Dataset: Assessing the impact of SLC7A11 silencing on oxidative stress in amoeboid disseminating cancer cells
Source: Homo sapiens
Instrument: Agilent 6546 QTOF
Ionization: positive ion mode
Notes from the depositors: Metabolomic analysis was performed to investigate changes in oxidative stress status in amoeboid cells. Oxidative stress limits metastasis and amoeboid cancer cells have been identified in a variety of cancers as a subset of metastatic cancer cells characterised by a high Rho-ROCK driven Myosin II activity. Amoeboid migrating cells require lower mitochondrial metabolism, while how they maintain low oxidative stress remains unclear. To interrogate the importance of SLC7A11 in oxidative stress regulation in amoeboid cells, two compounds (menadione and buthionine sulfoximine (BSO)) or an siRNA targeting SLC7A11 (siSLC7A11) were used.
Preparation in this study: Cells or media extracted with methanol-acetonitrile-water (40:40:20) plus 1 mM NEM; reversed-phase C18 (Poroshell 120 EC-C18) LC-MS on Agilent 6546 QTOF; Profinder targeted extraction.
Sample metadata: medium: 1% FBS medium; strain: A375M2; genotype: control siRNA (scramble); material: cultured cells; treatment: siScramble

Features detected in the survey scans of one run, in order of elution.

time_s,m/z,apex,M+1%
1056,256.262,1.4e4,-
1056,325.094,8.4e3,-
1056,347.303,6.1e3,-
1056,355.173,6.0e3,-
1057,963.500,8.3e3,74
1057,354.354,7.4e3,-
1058,194.116,1.6e4,17
1058,351.176,1.4e4,-
1058,415.406,7.8e3,-
1058,584.880,6.9e3,57
1058,603.913,6.3e3,-
1058,672.429,5.9e3,-
1058,311.254,5.4e3,-
1059,355.280,9.0e3,-
1059,504.340,8.7e3,-
1060,343.150,1.3e4,27
1060,279.192,6.0e3,-
1060,546.276,6.0e3,-
1062,449.147,2.3e4,34
1062,319.310,1.2e4,-
1062,482.358,1.0e4,-
1062,268.090,8.1e3,-
1063,391.330,1.6e4,39
1063,427.167,1.1e4,32
1063,367.170,9.2e3,-
1063,419.085,7.1e3,-
1063,606.392,7.0e3,-
1063,355.300,6.6e3,-
1063,179.069,5.9e3,-
1064,318.314,2.0e4,-
1064,330.335,1.2e4,-
1064,357.189,1.0e4,30
1064,279.193,5.7e3,-
1065,281.294,2.0e4,22
1065,371.145,1.1e4,-
1066,149.059,1.5e4,-
1066,280.299,9.0e3,-
1066,179.142,6.7e3,-
1066,257.148,5.2e3,-
1066,325.160,5.2e3,-
1067,121.064,1.5e4,-
1067,317.170,1.2e4,-
1067,584.379,1.1e4,-
1067,314.282,6.7e3,-
1068,451.191,1.7e4,31
1068,270.314,7.3e3,-
1069,249.108,2.6e4,18
1069,299.101,1.5e4,-
1069,307.223,1.1e4,34
1069,421.218,8.0e3,-
1070,423.197,2.0e4,43
1070,342.371,1.8e4,29
1070,357.165,6.9e3,-
1071,534.252,1.9e4,28
1071,255.121,1.9e4,23
1071,310.200,9.4e3,-
1071,392.240,6.7e3,-
1071,347.144,5.2e3,-
1072,288.252,9.9e3,-
1072,496.387,6.6e3,-
1072,341.352,5.3e3,-
1073,265.178,8.0e3,-
1073,241.176,5.6e3,-
1074,407.166,2.3e4,28
1074,285.202,1.4e4,21
1074,682.352,1.0e4,43
1074,508.221,8.1e3,-
1074,660.371,8.0e3,-
1074,291.192,6.4e3,-
1074,417.280,5.4e3,-
1075,672.430,8.7e3,89
1075,581.901,7.2e3,-
1075,595.282,6.4e3,-
1076,329.229,1.1e4,-
1076,373.254,9.3e3,-
1077,363.140,1.0e4,-
1077,669.952,5.8e3,-
1077,437.211,5.5e3,-
1077,565.230,5.4e3,46
1078,569.380,8.7e3,-
1078,607.261,5.2e3,-
1079,583.270,8.7e3,39
1080,1007.525,5.5e3,-
1080,560.393,5.5e3,-
1081,337.233,2.1e4,29
1081,413.283,6.7e3,-
1082,507.217,2.3e4,-
1082,273.108,9.1e3,-
1082,437.192,8.7e3,-
1082,251.126,6.5e3,-
1082,369.259,5.5e3,-
1082,352.126,5.4e3,-
1083,457.152,1.7e4,35
1083,383.124,8.0e3,-
1083,562.867,7.7e3,-
1083,493.243,7.6e3,46
1083,493.164,7.4e3,-
1084,300.288,1.3e4,26
1084,397.139,9.2e3,-
1084,671.255,6.6e3,50
1084,559.894,5.4e3,92
1085,550.251,1.2e4,28
1085,528.269,9.7e3,40
1085,349.197,6.8e3,-
1085,322.270,5.5e3,-
1086,249.182,1.7e4,-
1086,562.366,1.4e4,-
1086,385.341,1.0e4,-
1087,539.244,2.0e4,28
1087,381.259,1.7e4,28
1087,914.517,1.5e4,47
1087,935.447,9.9e3,55
1087,425.286,8.3e3,-
1087,897.491,5.6e3,59
1087,427.172,5.4e3,-
1088,279.098,9.0e3,-
1089,367.129,1.5e4,35
1089,465.207,1.3e4,27
1089,268.298,1.2e4,-
1090,650.418,1.3e4,61
1090,526.290,1.2e4,25
1090,548.272,1.2e4,40
1090,520.272,1.0e4,40
1090,113.059,9.8e3,-
1090,875.447,8.0e3,-
1090,1051.793,5.3e3,-
1091,451.171,2.3e4,34
1091,312.361,1.7e4,-
1091,341.194,1.7e4,-
1091,494.322,1.2e4,32
1091,225.111,1.2e4,-
1091,516.304,9.5e3,41
1091,395.204,9.4e3,-
1091,171.101,6.9e3,-
1091,430.242,6.8e3,-
1091,648.439,6.7e3,-
1091,584.377,6.2e3,-
1091,580.338,5.9e3,-
1092,365.113,1.2e4,-
1092,367.366,9.5e3,-
1092,209.153,6.8e3,-
1092,421.218,6.3e3,-
1092,287.124,5.4e3,-
1092,704.212,5.2e3,-
1093,303.155,2.1e4,-
1093,490.264,6.2e3,45
1094,357.145,1.1e4,-
1094,247.071,6.2e3,-
1094,475.365,6.0e3,-
1094,621.297,5.2e3,-
1095,383.124,1.3e4,36
1095,429.186,1.2e4,-
1095,105.033,5.4e3,-
1096,283.262,2.3e4,23
1096,579.269,8.1e3,-
1096,303.062,6.9e3,-
1097,491.223,1.1e4,32
1097,430.387,9.5e3,32
1097,422.260,8.0e3,-
1097,427.387,7.8e3,-
1097,359.145,6.8e3,-
1097,149.059,6.0e3,-
1098,502.290,2.4e4,35
1098,400.340,2.2e4,28
1098,546.258,1.6e4,24
1098,523.213,1.3e4,26
1098,340.355,9.5e3,-
1098,647.940,8.3e3,-
1098,327.006,6.3e3,-
1098,453.370,6.3e3,-
1099,119.085,2.7e4,-
1099,167.069,2.1e4,-
1099,446.236,1.2e4,-
1099,483.197,7.5e3,-
1099,361.272,6.6e3,-
1099,349.139,5.8e3,-
1099,241.177,5.3e3,-
1100,337.161,2.5e4,21
1100,839.284,1.8e4,45
1100,484.370,6.2e3,-
1100,818.357,5.4e3,-
1100,519.179,5.4e3,-
1100,651.422,5.3e3,-
1101,581.253,6.0e3,-
1101,285.168,5.7e3,-
1101,314.171,5.2e3,-
1102,661.272,2.3e4,38
1102,599.235,1.8e4,42
1102,457.182,6.7e3,-
1102,253.140,6.2e3,-
1102,285.093,5.2e3,-
1103,540.353,1.4e4,-
1103,745.227,1.2e4,38
1103,321.165,9.3e3,-
1103,270.314,8.4e3,-
1103,537.875,8.1e3,-
1103,316.223,5.3e3,-
1104,701.267,1.4e4,47
1104,205.158,1.3e4,-
1104,629.253,6.7e3,-
